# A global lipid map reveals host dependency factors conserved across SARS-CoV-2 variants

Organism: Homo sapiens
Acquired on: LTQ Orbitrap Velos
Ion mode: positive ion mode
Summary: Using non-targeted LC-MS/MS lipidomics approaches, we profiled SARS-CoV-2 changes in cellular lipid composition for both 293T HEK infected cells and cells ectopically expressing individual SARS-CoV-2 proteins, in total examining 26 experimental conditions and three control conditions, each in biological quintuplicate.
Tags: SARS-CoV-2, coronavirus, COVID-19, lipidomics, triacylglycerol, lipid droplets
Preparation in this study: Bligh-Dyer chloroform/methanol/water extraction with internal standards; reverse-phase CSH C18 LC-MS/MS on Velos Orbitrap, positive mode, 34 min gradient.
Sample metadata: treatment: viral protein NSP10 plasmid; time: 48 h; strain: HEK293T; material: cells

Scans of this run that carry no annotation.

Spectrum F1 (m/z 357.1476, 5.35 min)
[
mz[81.0622]=13
mz[115.1155]=9
mz[123.1497]=17
mz[124.9598]=7
mz[135.0900]=8
mz[168.0161]=8
mz[181.9609]=7
mz[191.1607]=11
mz[211.1241]=3
mz[221.2362]=9
mz[226.0250]=10
mz[235.0817]=5
mz[247.3005]=66
mz[269.1245]=8
mz[295.3203]=6
mz[298.2108]=15
mz[299.1824]=12
mz[311.3824]=26
mz[312.2618]=11
mz[313.1334]=3
mz[317.3219]=5
mz[339.3857]=100
mz[340.2707]=33
mz[341.1236]=27
mz[348.8507]=36
]

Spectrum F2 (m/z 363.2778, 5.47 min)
[
mz[133.0872]=1
mz[204.9414]=2
mz[266.2086]=2
mz[266.2241]=3
mz[266.2485]=100
mz[302.2252]=45
mz[324.0056]=1
mz[327.3010]=7
mz[363.2775]=14
]

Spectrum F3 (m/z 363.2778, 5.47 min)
[
mz[99.0899]=2
mz[149.0217]=2
mz[195.1607]=3
mz[247.0853]=3
mz[265.2459]=3
mz[266.2502]=33
mz[302.1951]=100
mz[303.1502]=1
mz[327.3181]=37
]

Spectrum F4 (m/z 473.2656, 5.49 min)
[
mz[102.0962]=3
mz[152.0989]=4
mz[174.1238]=8
mz[193.0558]=3
mz[196.9072]=2
mz[211.1814]=11
mz[214.0496]=3
mz[229.0312]=1
mz[240.8636]=13
mz[297.0757]=2
mz[330.1874]=6
mz[343.3596]=14
mz[353.2787]=5
mz[366.9573]=2
mz[371.2375]=12
mz[388.4184]=21
mz[391.2399]=11
mz[392.0291]=3
mz[401.4149]=8
mz[405.2630]=26
mz[407.4636]=2
mz[408.8777]=100
mz[415.3416]=17
mz[429.0584]=8
mz[429.9938]=4
mz[431.7700]=4
mz[445.7472]=5
mz[450.2111]=6
mz[455.4305]=20
mz[456.4739]=32
mz[464.9322]=16
]

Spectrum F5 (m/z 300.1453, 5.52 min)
[
mz[117.1023]=1
mz[201.0238]=1
mz[238.2172]=1
mz[239.2222]=1
mz[268.2646]=1
mz[278.9955]=1
mz[300.1450]=100
]

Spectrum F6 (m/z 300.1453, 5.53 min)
[
mz[55.9951]=4
mz[100.1227]=13
mz[117.1167]=8
mz[124.0739]=1
mz[183.2218]=7
mz[203.1772]=2
mz[212.2697]=2
mz[229.1661]=2
mz[238.1824]=100
mz[239.2811]=28
mz[240.2198]=16
mz[241.1693]=3
mz[254.1942]=2
mz[268.3165]=8
mz[272.2865]=2
mz[276.9609]=7
mz[281.1610]=1
mz[283.2782]=23
]

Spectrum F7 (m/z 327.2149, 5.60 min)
[
mz[89.0151]=10
mz[95.0205]=2
mz[111.0762]=2
mz[112.0857]=2
mz[113.0210]=2
mz[121.1421]=2
mz[133.0693]=16
mz[138.9649]=3
mz[141.0786]=2
mz[161.1252]=1
mz[171.1351]=6
mz[174.9726]=24
mz[177.1094]=7
mz[184.1381]=8
mz[185.2158]=5
mz[207.2418]=16
mz[209.2059]=2
mz[213.2339]=4
mz[221.1487]=12
mz[225.2720]=18
mz[227.0955]=2
mz[235.2113]=2
mz[239.1793]=1
mz[244.9986]=9
mz[251.0527]=75
mz[253.2529]=30
mz[264.0889]=5
mz[266.2443]=100
mz[267.2358]=20
mz[268.2206]=2
mz[283.2256]=2
mz[295.3501]=11
mz[298.1866]=9
mz[299.3047]=4
mz[309.2327]=74
mz[310.1753]=6
]

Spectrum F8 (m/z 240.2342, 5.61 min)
[
mz[109.0747]=10
mz[133.8564]=8
mz[141.1454]=17
mz[152.1835]=100
mz[180.2345]=43
mz[194.1852]=42
mz[199.2336]=44
mz[208.2421]=82
mz[231.1517]=9
]

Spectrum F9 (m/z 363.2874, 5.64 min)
[
mz[104.9928]=1
mz[107.0748]=1
mz[115.0868]=2
mz[149.0234]=1
mz[199.1790]=2
mz[238.2159]=2
mz[240.7597]=1
mz[259.1702]=1
mz[263.0248]=1
mz[266.2484]=100
mz[269.0115]=1
mz[302.2251]=54
mz[327.3017]=8
]

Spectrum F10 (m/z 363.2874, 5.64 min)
[
mz[149.0544]=2
mz[247.2527]=3
mz[266.2710]=20
mz[281.1925]=1
mz[302.2353]=100
mz[326.3035]=1
mz[327.3665]=44
mz[345.2679]=3
]

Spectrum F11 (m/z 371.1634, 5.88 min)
[
mz[89.0714]=6
mz[111.1128]=30
mz[121.0811]=2
mz[129.1396]=72
mz[133.1168]=5
mz[139.1364]=1
mz[147.1516]=20
mz[163.0974]=2
mz[177.0978]=3
mz[196.1143]=3
mz[221.2238]=7
mz[223.0389]=5
mz[227.2577]=18
mz[228.1990]=30
mz[239.2078]=3
mz[240.1388]=3
mz[241.2877]=19
mz[244.1800]=1
mz[251.2429]=2
mz[259.1750]=100
mz[259.9297]=3
mz[265.2699]=9
mz[269.2249]=2
mz[281.3445]=7
mz[289.2041]=9
mz[293.1931]=3
mz[295.3651]=8
mz[297.6729]=3
mz[300.6904]=1
mz[309.3417]=4
mz[310.2791]=7
mz[327.0926]=3
mz[354.2510]=18
mz[355.1298]=3
mz[361.0482]=4
]

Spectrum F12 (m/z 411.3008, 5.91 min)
[
mz[117.1047]=100
mz[163.9788]=1
mz[165.0624]=11
mz[171.1731]=2
mz[181.1180]=3
mz[203.1309]=3
mz[213.2731]=8
mz[261.2464]=4
mz[281.2545]=1
mz[284.1543]=2
mz[288.3196]=3
mz[293.2965]=6
mz[319.3073]=7
mz[322.0951]=3
mz[325.2110]=1
mz[328.9650]=2
mz[338.2523]=2
mz[339.2076]=3
mz[343.1926]=2
mz[350.2601]=2
mz[351.4021]=9
mz[353.2873]=18
mz[354.2324]=2
mz[355.3405]=1
mz[369.1182]=6
mz[370.1900]=9
mz[374.2559]=1
mz[392.2692]=1
mz[393.2619]=25
mz[394.3734]=11
mz[402.3308]=4
]

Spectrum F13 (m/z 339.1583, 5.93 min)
[
mz[91.0541]=3
mz[100.0013]=3
mz[142.9390]=93
mz[159.9657]=3
mz[180.8324]=3
mz[223.8919]=3
mz[265.2567]=3
mz[297.2031]=3
mz[298.3128]=3
mz[309.1571]=3
mz[339.1580]=100
]

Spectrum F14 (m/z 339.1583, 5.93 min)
[
mz[95.0421]=2
mz[97.1048]=6
mz[116.0232]=1
mz[121.0800]=7
mz[123.1280]=14
mz[125.0837]=3
mz[128.9617]=1
mz[143.0008]=29
mz[149.1815]=5
mz[159.0573]=2
mz[163.0930]=4
mz[167.1758]=3
mz[177.1912]=9
mz[181.1352]=1
mz[186.1363]=2
mz[189.0766]=3
mz[192.2478]=3
mz[203.1712]=3
mz[208.1145]=2
mz[213.1767]=5
mz[221.0433]=2
mz[227.2873]=2
mz[233.2934]=21
mz[240.2860]=6
mz[246.2249]=8
mz[247.2522]=21
mz[268.3070]=4
mz[277.3172]=1
mz[279.2113]=2
mz[280.9770]=3
mz[303.3448]=16
mz[309.7997]=7
mz[311.3820]=4
mz[321.3345]=100
mz[322.3376]=7
]

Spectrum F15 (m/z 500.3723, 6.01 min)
[
mz[95.0856]=1
mz[102.1279]=100
mz[122.0331]=1
mz[128.0853]=1
mz[135.8638]=2
mz[161.0858]=2
mz[165.2047]=2
mz[185.9938]=2
mz[198.9194]=2
mz[201.1642]=2
mz[220.8095]=2
mz[229.0820]=2
mz[256.7201]=2
mz[281.1151]=2
mz[308.9037]=2
mz[310.1085]=2
mz[350.0851]=2
mz[359.2585]=10
mz[481.0969]=2
]

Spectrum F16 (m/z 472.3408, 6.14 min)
[
mz[165.0551]=2
mz[219.2493]=1
mz[265.1372]=1
mz[272.2154]=1
mz[278.2735]=2
mz[322.3570]=1
mz[352.9508]=2
mz[357.0766]=1
mz[359.2348]=6
mz[360.2529]=11
mz[387.0826]=1
mz[398.3022]=4
mz[399.2296]=100
mz[408.7785]=3
mz[409.4212]=2
mz[436.3858]=2
mz[455.3163]=33
mz[456.3495]=1
]

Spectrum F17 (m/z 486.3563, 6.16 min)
[
mz[329.3722]=1
mz[360.2412]=1
mz[398.4872]=4
mz[399.2955]=39
mz[425.4693]=1
mz[432.3660]=1
mz[468.3773]=18
mz[469.4216]=100
]

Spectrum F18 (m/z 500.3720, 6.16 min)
[
mz[102.1279]=100
mz[138.0791]=3
mz[209.2110]=3
mz[235.8907]=3
mz[243.1125]=3
mz[272.1219]=3
mz[276.8806]=3
mz[324.0270]=3
mz[341.3656]=4
mz[385.1800]=4
]

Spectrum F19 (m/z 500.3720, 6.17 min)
[
mz[173.0666]=3
mz[207.0149]=5
mz[240.8357]=2
mz[247.0579]=3
mz[267.2190]=4
mz[291.1618]=4
mz[317.1273]=2
mz[318.3459]=4
mz[327.4022]=3
mz[343.1939]=3
mz[344.9963]=4
mz[347.3257]=8
mz[351.1423]=2
mz[357.1426]=21
mz[357.9516]=10
mz[359.2564]=100
mz[360.1187]=5
mz[362.3289]=2
mz[372.1063]=3
mz[397.3663]=2
mz[399.3314]=34
mz[416.0335]=2
mz[419.1533]=3
mz[440.1330]=14
mz[442.3655]=19
mz[458.3546]=3
mz[461.6711]=4
mz[464.3771]=3
mz[465.4544]=2
mz[467.2514]=7
mz[472.4822]=3
mz[477.5829]=6
mz[481.5001]=5
mz[482.2861]=39
mz[483.3312]=50
mz[492.0495]=6
]

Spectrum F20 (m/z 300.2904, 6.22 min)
[
mz[104.0707]=1
mz[300.2907]=100
]

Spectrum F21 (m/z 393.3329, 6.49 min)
[
mz[72.0916]=11
mz[83.0774]=10
mz[143.1703]=10
mz[150.1184]=7
mz[155.0554]=100
mz[164.9944]=6
mz[169.1569]=12
mz[175.1229]=3
mz[180.1865]=8
mz[181.9580]=3
mz[239.2482]=22
mz[248.2877]=16
mz[280.3106]=7
mz[281.1183]=4
mz[286.8346]=17
mz[293.3251]=8
mz[309.2645]=5
mz[311.1597]=14
mz[312.0043]=9
mz[315.2568]=12
mz[333.2962]=3
mz[335.2936]=14
mz[337.3055]=3
mz[347.3423]=29
mz[348.3817]=10
mz[349.3483]=9
mz[351.3858]=9
mz[352.2296]=3
mz[357.3479]=33
mz[362.3096]=6
mz[370.4247]=10
mz[374.7298]=10
mz[375.3916]=72
mz[376.2292]=3
mz[380.1006]=17
mz[385.0773]=17
]

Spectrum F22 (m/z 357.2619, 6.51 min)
[
mz[240.2334]=2
mz[357.2620]=100
]

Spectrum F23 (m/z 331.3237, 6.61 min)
[
mz[118.1305]=1
mz[220.9521]=1
mz[268.2637]=11
mz[269.2675]=29
mz[270.2705]=100
]

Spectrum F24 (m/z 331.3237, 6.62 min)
[
mz[268.2695]=17
mz[269.2794]=100
mz[270.2752]=42
]

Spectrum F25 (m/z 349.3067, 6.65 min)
[
mz[87.1066]=2
mz[105.0121]=3
mz[121.0924]=8
mz[136.0470]=18
mz[148.9989]=80
mz[150.8875]=4
mz[153.1682]=16
mz[165.0773]=6
mz[177.1490]=17
mz[195.1204]=16
mz[217.0190]=4
mz[221.2302]=19
mz[230.2331]=8
mz[233.1654]=51
mz[235.2698]=4
mz[247.2480]=29
mz[251.2585]=36
mz[265.1022]=6
mz[266.3191]=6
mz[280.9341]=4
mz[289.1316]=6
mz[291.1049]=31
mz[303.2263]=32
mz[311.3051]=51
mz[313.2731]=19
mz[317.2373]=23
mz[321.3993]=16
mz[331.2329]=100
mz[340.7619]=29
]

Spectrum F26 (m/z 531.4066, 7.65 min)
[
mz[104.1071]=4
mz[105.1107]=1
mz[124.9998]=1
mz[184.0738]=100
mz[184.1049]=1
mz[185.0774]=39
mz[186.0782]=25
mz[472.2816]=1
mz[513.3972]=2
mz[531.4037]=2
]

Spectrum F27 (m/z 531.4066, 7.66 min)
[
mz[124.9421]=2
mz[184.0592]=100
mz[185.0318]=31
mz[186.0260]=11
mz[472.4102]=2
mz[511.5850]=3
mz[512.4427]=71
mz[513.4443]=39
]

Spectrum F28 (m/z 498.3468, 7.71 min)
[
mz[104.0839]=11
mz[184.0388]=41
mz[185.0375]=14
mz[186.1131]=8
mz[478.5455]=7
mz[479.3713]=63
mz[480.3708]=100
mz[481.4572]=1
]

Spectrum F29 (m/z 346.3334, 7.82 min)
[
mz[79.1038]=6
mz[81.0843]=12
mz[95.1292]=18
mz[97.0896]=18
mz[99.0912]=10
mz[109.1080]=4
mz[114.1121]=6
mz[121.1346]=27
mz[122.1612]=6
mz[125.1350]=7
mz[136.1578]=12
mz[137.1541]=4
mz[143.1852]=4
mz[149.1395]=23
mz[168.1757]=4
mz[173.2030]=18
mz[178.2315]=3
mz[186.0504]=5
mz[253.2948]=9
mz[271.2744]=31
mz[272.3318]=100
mz[285.3490]=4
mz[310.2976]=4
mz[328.3683]=83
]

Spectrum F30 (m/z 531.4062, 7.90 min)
[
mz[104.1073]=43
mz[105.1105]=11
mz[124.9999]=1
mz[184.0501]=2
mz[184.0739]=100
mz[184.1021]=1
mz[185.0775]=25
mz[186.0782]=6
mz[258.1104]=2
mz[347.3371]=2
mz[512.3935]=11
mz[513.3962]=2
mz[531.4079]=7
]
